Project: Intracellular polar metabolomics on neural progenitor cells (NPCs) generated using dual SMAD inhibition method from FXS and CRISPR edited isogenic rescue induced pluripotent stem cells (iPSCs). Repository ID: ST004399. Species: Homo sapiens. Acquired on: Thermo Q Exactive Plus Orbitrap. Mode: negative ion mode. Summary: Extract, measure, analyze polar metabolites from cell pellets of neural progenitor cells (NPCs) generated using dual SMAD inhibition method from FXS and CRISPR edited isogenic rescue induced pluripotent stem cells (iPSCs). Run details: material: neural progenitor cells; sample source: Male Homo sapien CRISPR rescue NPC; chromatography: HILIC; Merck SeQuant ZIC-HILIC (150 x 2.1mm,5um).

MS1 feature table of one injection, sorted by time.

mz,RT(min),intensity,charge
546.503,9.96,2.7e5,1
74.992,9.98,6.1e5,-
392.904,9.98,4.7e5,1
643.026,9.98,2.7e5,1
543.935,9.98,1.6e5,-
576.946,9.98,1.4e5,2
264.474,10.00,4.7e5,-
547.967,10.00,3.2e5,1
573.963,10.00,2.9e5,-
528.459,10.00,2.9e5,-
565.956,10.00,2.2e5,1
137.034,10.00,2.1e5,-
146.035,10.00,1.8e5,-
98.035,10.00,1.5e5,-
547.003,10.00,1.3e5,2
549.940,10.00,1.2e5,-
123.019,10.00,1.2e5,-
561.946,10.00,1.1e5,-
104.034,10.00,9.7e4,-
192.087,10.00,8.9e4,-
289.115,10.01,4.6e5,1
480.972,10.01,2.2e5,1
346.056,10.01,1.4e5,-
583.966,10.01,1.0e5,1
272.000,10.02,2.7e5,-
189.051,10.02,2.3e5,-
364.082,10.02,9.8e4,-
308.978,10.03,1.1e5,-
317.099,10.05,1.2e5,-
83.012,10.07,5.2e5,-
164.071,10.07,9.8e4,-
235.913,10.07,9.4e4,-
536.069,10.08,1.8e5,1
234.913,10.10,7.8e5,-
252.924,10.10,6.3e5,-
262.963,10.10,4.9e5,-
312.891,10.10,4.5e5,-
134.051,10.10,3.0e5,-
374.847,10.10,3.0e5,1
330.902,10.10,1.9e5,1
